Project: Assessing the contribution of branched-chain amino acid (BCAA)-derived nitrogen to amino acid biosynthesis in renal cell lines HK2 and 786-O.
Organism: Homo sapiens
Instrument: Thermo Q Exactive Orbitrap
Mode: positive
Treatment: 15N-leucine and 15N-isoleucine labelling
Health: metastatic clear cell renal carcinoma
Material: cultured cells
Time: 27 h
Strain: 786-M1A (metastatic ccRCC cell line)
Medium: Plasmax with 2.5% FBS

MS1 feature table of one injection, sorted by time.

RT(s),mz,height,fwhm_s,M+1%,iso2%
334,244.078,9.3e5,63,-,-
334,127.139,9.1e5,6,-,-
334,203.052,1.0e5,19,-,-
334,145.979,8.9e4,41,-,-
335,335.156,3.1e5,138,-,-
337,245.149,9.8e4,38,-,-
338,125.130,1.0e6,6,-,-
338,173.091,2.7e5,58,-,-
338,202.042,1.5e5,14,-,-
338,156.101,1.0e5,32,-,-
339,264.158,1.6e5,54,-,-
339,245.082,1.0e5,33,-,-
340,210.092,1.3e5,13,-,-
340,250.118,9.4e4,11,-,-
342,98.984,5.8e5,10,-,-
342,214.098,3.3e5,38,-,-
342,118.090,2.8e5,22,-,-
342,446.082,2.2e5,23,-,-
342,129.146,1.7e5,14,-,-
342,102.074,1.2e5,38,-,-
342,174.038,9.5e4,13,-,-
342,212.123,8.5e4,15,-,-
343,194.117,4.0e5,122,-,-
343,118.081,1.8e5,19,-,-
343,302.146,1.8e5,51,-,-
343,126.097,1.5e5,8,-,-
343,126.129,1.3e5,20,-,-
343,261.144,8.7e4,23,-,-
344,166.107,8.3e5,18,7,-
344,126.131,5.0e5,10,-,-
344,256.165,2.0e5,94,-,-
344,257.073,1.8e5,18,-,-
344,240.170,1.8e5,43,-,-
344,383.216,1.1e5,76,-,-
344,212.108,9.0e4,5,-,-
344,236.148,8.9e4,27,-,-
345,452.135,2.7e5,25,-,-
345,162.050,1.9e5,19,-,-
345,404.299,1.6e5,17,-,-
345,197.153,1.0e5,15,-,-
345,126.145,9.8e4,15,-,-
347,88.075,6.0e5,10,-,-
347,289.255,1.8e5,38,-,-
348,356.217,1.0e6,18,18,-
348,261.120,1.0e6,148,-,-
348,98.984,5.0e5,5,-,-
348,79.124,2.3e5,22,-,-
348,412.349,2.2e5,20,26,-
348,120.090,2.0e5,24,-,-
348,228.122,1.6e5,28,-,-
348,96.080,1.5e5,13,-,-
348,198.112,1.3e5,40,-,-
348,112.120,1.3e5,82,-,-
348,448.080,1.1e5,17,-,-
348,191.127,1.0e5,10,-,-
348,247.226,1.0e5,11,-,-
348,105.042,9.5e4,31,-,-
349,117.074,6.4e5,6,-,-
349,159.112,5.3e5,22,-,-
349,444.085,2.3e5,24,-,-
349,246.133,9.3e4,6,-,-
351,454.132,3.7e5,22,-,-
351,203.138,2.6e5,28,-,-
351,103.124,2.1e5,18,-,-
351,342.201,2.0e5,24,-,-
351,438.304,1.3e5,15,-,-
351,337.223,1.3e5,17,-,-
351,212.081,1.1e5,19,-,-
351,212.065,1.1e5,29,-,-
351,286.016,1.0e5,11,-,-
351,684.199,1.0e5,10,-,-
351,118.121,9.8e4,13,-,-
351,170.081,9.1e4,5,-,-
352,172.115,5.7e5,212,-,-
352,260.221,2.3e5,31,-,-
352,251.175,1.5e5,91,21,-
352,126.099,1.3e5,11,-,-
352,508.345,1.2e5,13,-,-
352,126.127,1.2e5,19,-,-
352,204.113,1.1e5,10,-,-
352,456.130,1.1e5,15,-,-
352,244.117,1.0e5,17,-,-
352,394.187,1.0e5,17,-,-
352,95.060,9.9e4,10,-,-
352,228.058,9.5e4,11,-,-
353,126.131,6.4e5,17,-,-
353,126.140,6.1e5,17,-,-
353,126.151,3.4e5,18,-,-
353,232.190,3.1e5,101,-,-
353,170.099,2.5e5,24,-,-
353,126.120,2.5e5,19,-,-
353,126.142,2.4e5,17,-,-
353,540.445,1.6e5,25,-,-
353,262.123,1.5e5,13,-,-
353,277.198,1.2e5,11,-,-
353,366.283,1.0e5,19,-,-
353,224.127,1.0e5,23,-,-
353,329.173,9.2e4,18,-,-
353,160.096,8.8e4,15,-,-
354,365.270,3.6e5,17,-,-
